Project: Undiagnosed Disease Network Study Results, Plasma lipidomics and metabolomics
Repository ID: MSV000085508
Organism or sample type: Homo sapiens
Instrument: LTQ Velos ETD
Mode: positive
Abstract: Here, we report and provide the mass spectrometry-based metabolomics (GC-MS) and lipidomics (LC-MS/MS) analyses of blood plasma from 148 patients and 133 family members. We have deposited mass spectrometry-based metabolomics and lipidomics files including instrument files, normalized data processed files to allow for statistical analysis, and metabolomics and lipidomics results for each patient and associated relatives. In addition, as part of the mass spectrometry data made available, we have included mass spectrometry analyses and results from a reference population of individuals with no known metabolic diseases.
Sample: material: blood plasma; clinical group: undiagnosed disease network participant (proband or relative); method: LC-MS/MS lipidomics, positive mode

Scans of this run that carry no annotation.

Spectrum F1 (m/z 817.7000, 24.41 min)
184.0211 [100] 185.0047 [26] 186.0096 [11] 799.6171 [33]

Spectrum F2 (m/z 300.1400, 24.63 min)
109.0811 [10] 114.1358 [18] 210.1932 [9] 210.9758 [22] 214.2590 [11] 226.1555 [9] 227.9363 [20] 240.1547 [16] 241.1545 [13] 245.0103 [14] 254.1298 [8] 258.1026 [34] 282.2852 [88] 283.2239 [100]

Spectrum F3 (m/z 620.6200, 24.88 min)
250.2532 [29] 251.2566 [29] 252.2707 [10] 253.2722 [11] 264.2688 [95] 265.2720 [100] 266.2747 [17] 268.2634 [7] 269.2668 [6] 282.2794 [23] 283.2824 [24] 354.3733 [7] 601.6115 [6] 602.6212 [11]

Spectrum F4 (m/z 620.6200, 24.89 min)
250.2185 [14] 251.2209 [13] 252.2222 [3] 264.2543 [44] 265.2427 [41] 266.2354 [11] 282.2463 [6] 283.2497 [5] 354.3474 [4] 355.3487 [5] 589.5859 [14] 590.5660 [7] 601.5704 [100] 602.5441 [56]

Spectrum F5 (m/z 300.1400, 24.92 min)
115.1393 [11] 161.1000 [9] 167.1315 [11] 168.2187 [15] 180.1712 [9] 181.0039 [15] 211.1522 [16] 214.9570 [8] 240.0993 [17] 261.9445 [9] 263.9837 [20] 266.1270 [9] 282.1460 [47] 283.2484 [100]

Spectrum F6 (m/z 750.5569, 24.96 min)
381.2316 [18] 390.3258 [24] 626.5939 [90] 665.4459 [23] 672.6036 [22] 690.6341 [70] 691.7108 [27] 704.5397 [19] 714.6127 [27] 715.5304 [67] 731.7272 [33] 732.6216 [100] 733.6226 [44] 741.8931 [24]

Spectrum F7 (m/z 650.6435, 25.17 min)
282.2363 [5] 300.2772 [10] 328.3318 [3] 590.4019 [3] 591.4438 [2] 594.3044 [9] 614.6092 [3] 632.5627 [100] 633.4464 [7]

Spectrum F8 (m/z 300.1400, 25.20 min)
106.1076 [16] 127.9719 [14] 168.0962 [19] 173.0743 [10] 181.9999 [13] 189.0858 [18] 202.1389 [16] 211.8172 [10] 240.0793 [43] 256.0056 [17] 258.8307 [10] 282.2842 [63] 283.2085 [100] 291.9839 [16]

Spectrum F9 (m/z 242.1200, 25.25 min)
98.0710 [14] 105.9281 [11] 137.1109 [8] 169.0820 [13] 179.8294 [8] 182.0142 [100] 183.1197 [24] 184.1906 [10] 196.1974 [12] 199.2461 [8] 200.1168 [36] 206.2145 [7] 224.2268 [96] 225.1893 [53]

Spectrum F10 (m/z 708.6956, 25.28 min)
411.3025 [19] 523.4222 [6] 603.4974 [9] 632.5500 [72] 644.1487 [7] 648.3740 [8] 650.5059 [100] 651.6836 [8] 662.4369 [6] 665.3430 [5] 672.7186 [15] 673.5876 [25] 690.4626 [42] 691.4590 [45]

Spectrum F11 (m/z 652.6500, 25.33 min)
265.2708 [2] 266.2870 [4] 280.2995 [15] 284.2951 [7] 298.3101 [29] 309.2799 [4] 316.3208 [6] 354.3724 [15] 368.3925 [4] 616.6396 [7] 634.6494 [100]

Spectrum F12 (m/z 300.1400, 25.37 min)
138.9814 [15] 140.0037 [17] 168.1392 [13] 169.2179 [18] 190.0059 [18] 205.1630 [17] 240.1613 [20] 245.0829 [44] 253.3041 [15] 257.2379 [28] 258.9126 [19] 280.9230 [17] 282.2650 [100] 283.2333 [62]

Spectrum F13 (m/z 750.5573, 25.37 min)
146.9825 [3] 151.0749 [4] 264.2690 [27] 282.2766 [6] 418.3437 [3] 432.3508 [72] 433.3540 [100] 434.3574 [22] 450.3590 [9] 451.3637 [17] 492.3720 [6] 493.3760 [11] 626.5826 [8] 641.5769 [8]

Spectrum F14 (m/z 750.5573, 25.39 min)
390.3141 [9] 419.2158 [7] 432.2336 [56] 433.2593 [100] 434.2997 [16] 626.4122 [26] 632.5625 [21] 665.3560 [8] 671.3578 [35] 672.5848 [8] 715.5089 [16] 731.5369 [29] 732.5198 [51] 733.4490 [24]

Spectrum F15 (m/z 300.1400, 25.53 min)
81.0804 [11] 123.1065 [11] 169.1088 [8] 184.1035 [11] 190.2331 [8] 196.2016 [10] 209.1812 [16] 240.2133 [100] 250.1718 [16] 254.1667 [10] 259.0394 [15] 264.0324 [10] 282.1674 [73] 283.3330 [60]

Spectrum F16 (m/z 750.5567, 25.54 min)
95.0850 [5] 109.1013 [4] 151.0752 [15] 154.8559 [3] 157.9199 [3] 432.3513 [100] 433.3542 [4] 450.3645 [14] 453.3932 [8] 479.4119 [4] 561.4844 [4] 575.4974 [4] 626.5831 [7] 642.5834 [8]

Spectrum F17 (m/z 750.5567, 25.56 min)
432.2466 [100] 451.3089 [13] 453.3286 [21] 479.4095 [16] 561.4506 [13] 575.4830 [11] 626.5656 [31] 690.4988 [21] 692.4189 [11] 714.9182 [11] 715.6302 [17] 731.5519 [17] 732.4649 [41] 733.5712 [26]

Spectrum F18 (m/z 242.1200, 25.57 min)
159.0745 [6] 168.8540 [24] 170.0146 [7] 172.1819 [6] 182.0096 [100] 182.9209 [13] 184.1365 [19] 185.1603 [7] 196.1970 [7] 200.1527 [11] 206.1055 [6] 214.1848 [10] 224.2624 [58] 225.1830 [25]

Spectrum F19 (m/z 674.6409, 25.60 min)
655.9370 [1] 656.6613 [4] 657.5671 [2] 674.6466 [100]

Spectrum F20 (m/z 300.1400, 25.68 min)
99.0387 [23] 106.0406 [7] 114.1061 [21] 164.0872 [41] 183.0763 [8] 197.0831 [14] 198.1823 [20] 212.1128 [10] 236.7873 [15] 240.0271 [37] 258.1947 [10] 273.3428 [7] 282.3380 [31] 283.3130 [100]

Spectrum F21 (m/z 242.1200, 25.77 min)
106.0272 [12] 168.0609 [15] 169.1292 [17] 181.0133 [11] 182.0089 [88] 183.0615 [22] 184.9596 [11] 196.2248 [13] 199.0842 [12] 200.0871 [12] 206.2309 [12] 214.2196 [22] 224.1431 [100] 225.1778 [30]

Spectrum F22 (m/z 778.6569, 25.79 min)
731.5118 [6] 743.4676 [100] 760.7020 [11] 761.5385 [21] 762.6011 [2]

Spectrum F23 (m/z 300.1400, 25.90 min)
114.0291 [24] 116.0037 [6] 124.1658 [8] 137.0747 [7] 138.9434 [8] 141.0542 [19] 197.0055 [9] 203.2134 [6] 212.2724 [5] 223.1782 [12] 239.9957 [32] 265.1913 [8] 282.1501 [54] 283.1617 [100]

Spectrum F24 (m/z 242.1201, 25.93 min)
98.0084 [16] 122.9921 [21] 126.0641 [8] 168.1571 [12] 169.1014 [10] 170.0416 [14] 182.0174 [91] 183.0450 [34] 184.0981 [15] 196.1104 [27] 198.9902 [13] 200.1043 [15] 224.1575 [100] 225.0464 [31]

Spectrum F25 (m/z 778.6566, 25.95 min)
146.9816 [23] 184.0737 [44] 221.0481 [70] 237.0424 [77] 239.0579 [51] 253.0375 [51] 255.0532 [26] 432.3610 [24] 433.3520 [19] 481.4158 [19] 504.4122 [17] 576.5057 [37] 577.5116 [55] 654.6161 [100]

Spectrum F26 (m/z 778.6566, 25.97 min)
731.5814 [5] 743.4828 [100] 760.6760 [10] 761.5330 [19]

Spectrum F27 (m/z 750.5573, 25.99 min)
390.3085 [18] 451.3984 [19] 479.5217 [26] 522.5677 [21] 549.5107 [38] 591.4713 [20] 626.6620 [33] 663.2866 [23] 690.6459 [27] 692.4166 [22] 715.5421 [42] 731.6271 [21] 732.6381 [100] 733.6694 [45]

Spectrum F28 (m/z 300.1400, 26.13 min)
114.1110 [7] 123.9851 [12] 199.9790 [9] 212.1322 [25] 222.2176 [17] 223.2479 [6] 231.9680 [11] 240.2120 [22] 242.9727 [8] 252.2680 [10] 254.2899 [9] 263.9792 [8] 282.0857 [100] 283.1660 [44]

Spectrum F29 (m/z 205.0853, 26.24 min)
104.0136 [11] 104.9921 [11] 148.9739 [100] 163.0588 [4] 163.9711 [3] 187.0870 [5]

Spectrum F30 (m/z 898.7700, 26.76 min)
598.5241 [5] 599.5198 [14] 600.5247 [33] 601.4993 [34] 602.5187 [4] 603.5292 [4] 863.7652 [5] 880.9426 [22] 881.7689 [100]
